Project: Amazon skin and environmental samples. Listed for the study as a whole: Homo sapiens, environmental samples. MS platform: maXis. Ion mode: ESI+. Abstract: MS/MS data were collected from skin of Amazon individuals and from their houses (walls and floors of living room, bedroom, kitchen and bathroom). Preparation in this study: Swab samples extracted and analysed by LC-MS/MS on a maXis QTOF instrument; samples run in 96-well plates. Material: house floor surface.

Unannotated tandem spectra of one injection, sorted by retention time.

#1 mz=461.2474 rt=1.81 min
| m/z | INTENSITY |
| :--- | :--- |
| 301.1391 | 100 |
| 183.0989 | 79 |
| 302.1391 | 46 |
| 267.1506 | 40 |
| 251.1395 | 33 |
| 275.2228 | 30 |
| 281.1349 | 27 |
| 287.1167 | 27 |
| 241.0938 | 26 |
| 208.1348 | 25 |
| 230.0455 | 24 |
| 171.1393 | 24 |
| 305.2035 | 23 |
| 445.2376 | 23 |
| 282.0958 | 22 |
| 426.2316 | 22 |
| 228.0386 | 21 |
| 165.0818 | 21 |

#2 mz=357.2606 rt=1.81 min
| m/z | INTENSITY |
| :--- | :--- |
| 357.2622 | 100 |
| 183.0972 | 41 |
| 213.1090 | 31 |
| 355.2835 | 27 |
| 165.0870 | 26 |
| 184.1018 | 25 |
| 299.1590 | 25 |
| 321.1472 | 25 |
| 169.0908 | 21 |
| 297.1816 | 21 |
| 199.0072 | 20 |
| 145.0442 | 19 |
| 199.0970 | 19 |
| 166.0898 | 19 |
| 183.0593 | 19 |
| 195.0985 | 18 |
| 263.1353 | 18 |
| 141.0968 | 17 |

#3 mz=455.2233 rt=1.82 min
| m/z | INTENSITY |
| :--- | :--- |
| 225.1068 | 100 |
| 281.1363 | 75 |
| 227.1268 | 55 |
| 249.1083 | 36 |
| 306.1037 | 35 |
| 353.1305 | 35 |
| 295.1200 | 34 |
| 191.0531 | 33 |
| 295.1442 | 33 |
| 213.0742 | 32 |
| 171.0977 | 31 |
| 233.0768 | 31 |
| 241.1430 | 31 |
| 299.1266 | 31 |
| 223.0991 | 31 |
| 265.0447 | 31 |
| 172.1003 | 30 |
| 297.1268 | 29 |

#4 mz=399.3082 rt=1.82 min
| m/z | INTENSITY |
| :--- | :--- |
| 399.3064 | 100 |
| 225.1130 | 46 |
| 240.0914 | 22 |
| 239.0866 | 20 |
| 213.1146 | 20 |
| 239.1228 | 19 |
| 223.0917 | 19 |
| 257.0275 | 17 |
| 216.0913 | 14 |
| 242.1384 | 13 |
| 213.0684 | 13 |
| 226.1138 | 13 |
| 235.0905 | 13 |
| 359.9250 | 13 |
| 182.0949 | 13 |
| 219.0973 | 13 |
| 241.0198 | 12 |
| 341.1884 | 12 |

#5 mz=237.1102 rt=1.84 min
| m/z | INTENSITY |
| :--- | :--- |
| 237.1066 | 100 |
| 221.0763 | 32 |
| 195.1061 | 30 |
| 163.0725 | 29 |
| 215.0754 | 26 |
| 123.1167 | 24 |
| 148.0744 | 24 |
| 195.0612 | 24 |
| 98.9717 | 24 |
| 177.1153 | 24 |
| 181.0849 | 24 |
| 124.0361 | 23 |
| 221.1212 | 23 |
| 119.0824 | 22 |
| 170.9962 | 22 |
| 177.0914 | 22 |
| 123.0792 | 21 |
| 163.0395 | 21 |

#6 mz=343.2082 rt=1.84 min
| m/z | INTENSITY |
| :--- | :--- |
| 183.0984 | 100 |
| 181.0822 | 39 |
| 301.1390 | 30 |
| 185.0769 | 22 |
| 165.0860 | 20 |
| 157.1086 | 20 |
| 223.0969 | 19 |
| 306.1385 | 19 |
| 181.0501 | 18 |
| 258.0995 | 18 |
| 185.1088 | 17 |
| 339.0653 | 17 |
| 295.0741 | 16 |
| 213.1145 | 16 |
| 255.1186 | 16 |
| 134.9611 | 16 |
| 305.2208 | 16 |
| 157.0811 | 15 |

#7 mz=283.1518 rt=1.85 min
| m/z | INTENSITY |
| :--- | :--- |
| 283.1493 | 100 |
| 224.1005 | 26 |
| 265.1411 | 23 |
| 187.0675 | 21 |
| 265.1044 | 19 |
| 266.1411 | 17 |
| 183.1024 | 17 |
| 165.1636 | 16 |
| 247.0948 | 16 |
| 96.0895 | 15 |
| 165.0640 | 15 |
| 168.0789 | 14 |
| 281.1367 | 14 |
| 107.0824 | 14 |
| 153.0926 | 14 |
| 225.1119 | 13 |
| 133.1014 | 13 |
| 185.1013 | 13 |

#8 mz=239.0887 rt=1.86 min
| m/z | INTENSITY |
| :--- | :--- |
| 239.0880 | 100 |
| 223.1356 | 28 |
| 111.0438 | 26 |
| 181.0475 | 26 |
| 111.0836 | 21 |
| 133.0854 | 20 |
| 81.0701 | 18 |
| 149.0219 | 18 |
| 109.0994 | 17 |
| 234.9930 | 17 |
| 168.0660 | 16 |
| 180.0644 | 16 |
| 218.0597 | 16 |
| 149.1287 | 15 |
| 109.0770 | 15 |
| 125.1012 | 15 |
| 139.0732 | 14 |
| 121.0649 | 14 |

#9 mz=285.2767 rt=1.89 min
| m/z | INTENSITY |
| :--- | :--- |
| 267.1565 | 100 |
| 99.0469 | 85 |
| 138.0528 | 74 |
| 239.2452 | 73 |
| 270.2258 | 73 |
| 111.0794 | 66 |
| 101.0594 | 64 |
| 191.0394 | 64 |
| 256.0435 | 64 |
| 165.0589 | 62 |
| 243.2317 | 60 |
| 268.0210 | 60 |
| 141.1015 | 59 |
| 181.1625 | 59 |
| 257.1391 | 59 |
| 213.0771 | 58 |
| 123.0770 | 57 |
| 219.2062 | 57 |

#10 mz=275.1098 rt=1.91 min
| m/z | INTENSITY |
| :--- | :--- |
| 275.1090 | 100 |
| 217.1006 | 17 |
| 188.0503 | 17 |
| 125.0878 | 16 |
| 93.0675 | 16 |
| 246.1455 | 16 |
| 228.1165 | 15 |
| 257.0784 | 15 |
| 257.2554 | 15 |
| 259.1449 | 15 |
| 208.8093 | 14 |
| 139.0942 | 14 |
| 258.2112 | 14 |
| 235.0050 | 13 |
| 259.1161 | 13 |
| 228.1556 | 13 |
| 211.1312 | 12 |
| 221.1087 | 12 |

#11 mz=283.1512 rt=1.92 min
| m/z | INTENSITY |
| :--- | :--- |
| 283.1518 | 100 |
| 99.0428 | 22 |
| 223.0956 | 18 |
| 281.1748 | 17 |
| 165.0894 | 17 |
| 225.1131 | 17 |
| 265.1345 | 14 |
| 247.1446 | 12 |
| 83.0873 | 11 |
| 219.0854 | 11 |
| 221.1058 | 10 |
| 139.0801 | 10 |
| 248.1740 | 10 |
| 203.0521 | 10 |
| 121.1020 | 10 |
| 124.0803 | 10 |
| 185.0985 | 10 |
| 266.2175 | 10 |

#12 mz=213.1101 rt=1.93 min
| m/z | INTENSITY |
| :--- | :--- |
| 213.1085 | 100 |
| 195.1009 | 33 |
| 109.0665 | 22 |
| 107.0885 | 22 |
| 144.0856 | 22 |
| 116.9658 | 21 |
| 167.0674 | 21 |
| 130.0886 | 20 |
| 194.0840 | 19 |
| 168.0247 | 19 |
| 127.0763 | 19 |
| 133.0922 | 19 |
| 166.0974 | 19 |
| 171.0976 | 19 |
| 163.0369 | 18 |
| 153.0925 | 18 |
| 134.9357 | 17 |
| 183.0835 | 17 |
